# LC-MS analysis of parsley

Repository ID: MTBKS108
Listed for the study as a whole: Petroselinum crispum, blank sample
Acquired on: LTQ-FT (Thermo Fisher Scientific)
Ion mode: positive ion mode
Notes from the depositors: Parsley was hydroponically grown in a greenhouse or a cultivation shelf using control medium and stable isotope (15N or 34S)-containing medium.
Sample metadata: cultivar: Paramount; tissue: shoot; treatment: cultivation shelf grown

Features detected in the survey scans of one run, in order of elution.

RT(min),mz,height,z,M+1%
78.28,440.2782,2.9e4,1,12
78.41,343.2668,1.9e4,-,-
78.54,435.2745,2.7e4,1,21
78.70,193.1212,2.4e4,-,-
78.70,404.2111,2.0e4,2,40
78.70,295.2268,1.6e4,-,-
78.78,330.2641,1.9e4,1,18
78.82,475.3267,5.7e4,1,18
78.82,677.3719,5.0e4,1,21
78.82,493.3372,3.7e4,1,20
78.82,451.2160,2.0e4,2,35
78.86,331.2843,7.9e4,1,14
78.86,693.3454,5.9e4,1,25
78.86,295.2269,1.8e4,1,20
78.97,193.1224,1.0e5,-,-
79.10,342.3372,1.7e4,1,20
79.18,358.3688,3.3e4,1,18
79.31,955.5846,8.7e4,1,38
79.35,478.2812,4.3e4,1,27
79.56,343.2669,2.2e4,-,-
79.60,327.2718,3.5e4,-,-
79.64,573.1762,1.9e4,1,27
79.73,651.1563,7.4e4,1,24
79.85,374.3629,2.3e4,1,19
79.89,467.3628,1.0e5,1,27
79.89,235.1886,9.6e4,1,5
80.08,235.1887,6.0e4,-,-
80.17,327.2718,3.9e4,1,13
80.21,341.2512,2.8e4,1,15
80.34,327.2326,3.3e4,-,-
80.43,353.2690,1.1e5,1,18
80.43,553.2788,5.5e4,1,17
80.43,537.3051,2.6e4,1,19
80.47,327.2324,4.7e4,1,17
80.47,341.2513,2.9e4,-,-
80.47,515.3230,2.0e4,1,17
80.69,672.4173,1.0e5,1,30
80.69,655.3912,6.3e4,1,25
80.69,200.2011,5.2e4,1,9
80.69,331.2848,3.2e4,1,17
80.69,693.3473,2.2e4,1,26
80.69,677.3733,2.0e4,1,22
80.69,493.3380,1.8e4,1,23
80.73,200.2012,5.5e4,1,9
81.41,204.1021,3.7e4,-,-
81.56,204.1021,4.6e4,1,12
81.56,430.3895,4.4e4,1,21
81.64,341.2511,5.9e4,-,-
81.64,454.2934,4.2e4,1,19
81.64,353.2690,4.0e4,1,15
81.64,643.5882,3.6e4,1,33
81.64,666.6042,3.5e4,1,34
81.64,607.1666,2.6e4,1,24
81.64,193.0861,2.4e4,1,6
81.68,482.3246,1.1e5,1,15
81.68,327.2717,9.0e4,1,15
81.68,633.4157,4.4e4,1,33
81.68,343.2667,3.5e4,1,14
81.68,599.4102,3.0e4,1,34
81.72,651.1563,9.2e4,-,-
81.72,323.1281,2.3e4,1,22
81.72,324.2075,2.3e4,1,21
81.72,784.4317,2.2e4,1,32
81.83,246.1855,3.5e4,-,-
81.99,246.1856,5.3e4,1,12
81.99,652.1600,2.1e4,-,-
82.28,251.2009,2.3e4,-,-
82.36,271.0970,1.0e5,1,11
82.36,203.0343,2.5e4,1,9
82.40,455.2416,1.2e5,1,21
82.44,371.2225,7.0e4,-,-
82.44,528.1829,1.9e4,1,22
82.44,404.2807,1.8e4,-,-
82.44,903.4613,1.7e4,1,45
82.48,251.2011,4.9e4,1,12
82.48,919.4333,1.5e4,1,49
82.51,859.4115,4.9e4,1,31
82.55,952.5964,1.3e5,1,40
82.55,355.2213,1.9e4,1,27
82.55,598.3200,1.8e4,-,-
82.59,411.1946,8.7e4,1,15
82.59,767.4538,5.4e4,1,40
82.59,390.2646,2.2e4,1,22
82.62,371.2227,1.1e5,1,18
82.62,353.2121,5.9e4,1,17
82.62,404.2811,3.8e4,1,17
82.62,393.2051,2.8e4,1,18
82.62,387.2180,2.0e4,1,17
82.62,369.2074,1.8e4,1,20
82.77,797.3424,2.0e4,1,37
82.97,535.1982,3.0e4,1,22
83.02,1134.9972,3.1e4,3,130
83.15,341.2517,3.1e4,-,-
83.28,434.2633,3.1e4,-,-
83.32,471.2159,1.3e5,1,21
83.32,450.2865,9.5e4,1,22
83.32,455.2425,4.9e4,1,13
83.36,907.5830,1.3e5,1,37
83.36,886.5488,1.2e5,1,42
83.36,277.2168,9.2e4,1,14
83.36,553.4279,4.1e4,1,28
83.36,464.3026,1.8e4,1,17
83.40,454.2715,1.6e4,1,23
83.57,341.2515,3.3e4,-,-
83.93,443.3016,4.3e4,1,16
83.93,425.2911,1.9e4,1,16
83.97,293.2118,1.5e4,1,12
84.02,522.2842,9.5e4,1,21
84.02,565.1494,2.0e4,1,21
84.02,381.1838,1.5e4,1,15
84.06,544.2195,3.6e4,1,18
84.11,517.3541,5.9e4,1,21
84.11,714.4451,5.4e4,1,28
84.11,679.4080,2.3e4,1,23
84.11,311.2225,2.0e4,1,12
84.11,661.3973,1.5e4,1,33
84.24,480.3101,5.1e4,1,15
84.81,327.2721,5.6e4,-,-
85.55,555.2946,2.0e4,1,20
85.55,343.2276,1.7e4,1,19
85.59,534.3650,5.4e4,1,22
85.59,499.3277,4.2e4,1,16
85.59,355.2851,2.7e4,1,15
85.88,618.2342,1.6e4,1,30
86.17,496.3409,6.2e4,1,18
86.25,395.2436,4.5e4,1,16
86.25,441.2857,2.5e4,1,16
86.29,458.3125,2.5e4,1,17
86.42,515.2651,4.7e4,1,24
86.47,203.0341,2.9e4,-,-
86.51,636.4396,3.9e4,1,26
86.79,695.2034,1.0e5,2,86
86.79,293.2113,3.4e4,1,14
86.79,541.1860,2.3e4,1,26
86.79,597.3612,2.0e4,-,-
86.83,567.6471,4.0e4,-,-
86.83,454.6143,3.9e4,2,46
86.83,583.3815,3.2e4,1,28
86.83,453.0514,1.7e4,1,19
86.87,911.3694,4.4e4,1,48
86.87,284.2010,3.3e4,-,-
86.87,552.1705,2.1e4,2,66
86.87,351.5203,1.7e4,2,33
86.87,597.7449,1.6e4,2,68
86.91,453.6142,6.1e4,2,47
86.97,503.3524,1.5e4,1,29
87.01,485.3415,6.0e4,1,29
87.01,284.2011,4.4e4,1,17
87.25,327.2718,6.0e4,-,-
87.25,636.4401,2.2e4,1,32
87.29,325.2379,2.3e4,1,13
87.33,279.2324,1.7e4,-,-
87.38,651.1578,5.7e4,-,-
87.77,357.2434,3.8e4,1,14
87.82,557.4580,9.0e4,1,32
87.86,546.3207,9.1e4,1,26
87.86,580.3270,3.8e4,1,19
87.90,341.2513,1.8e4,-,-
87.99,733.5231,1.9e4,1,40
88.08,523.2346,6.3e4,1,23
88.08,341.2520,1.7e4,-,-
88.17,475.2993,1.5e4,-,-
88.31,327.0792,3.3e4,1,15
88.35,391.2648,1.8e4,1,15
88.68,496.3271,5.8e4,1,35
88.68,277.1443,5.0e4,1,12
88.68,496.3511,3.4e4,1,21
88.68,534.2990,2.6e4,1,18
88.68,496.3141,2.4e4,1,28
88.72,506.3268,8.4e4,1,18
88.72,658.4203,7.1e4,1,29
88.72,605.3723,4.5e4,1,27
88.72,623.3830,4.5e4,1,22
88.76,663.3763,1.6e4,1,30
88.81,679.3504,3.2e4,1,27
89.27,445.3176,2.6e4,1,16
89.40,282.2800,1.7e4,-,-
89.53,546.3213,1.5e4,1,19
89.62,282.2800,2.0e4,-,-
89.75,327.2723,7.0e4,-,-
89.75,510.3657,1.5e4,1,18
90.11,235.1696,7.6e4,1,10
90.19,366.2647,2.9e4,1,14
90.19,217.1591,1.5e4,1,11
90.23,373.1781,1.1e5,1,16
90.23,357.2043,7.5e4,1,13
90.23,352.2489,6.8e4,1,14
90.23,419.2914,5.8e4,1,17
90.23,691.4199,3.5e4,1,28
90.23,380.2805,1.6e4,1,19
90.28,295.2273,3.9e4,1,12
90.28,277.2167,2.8e4,1,12
90.44,327.2720,6.7e4,-,-
90.57,726.4449,1.2e5,1,36
90.57,747.3750,5.6e4,1,23
90.57,529.3543,4.7e4,1,25
90.57,691.4083,3.1e4,1,23
90.57,731.4011,2.6e4,1,24
90.57,389.2122,1.5e4,-,-
90.71,282.2799,2.7e4,-,-
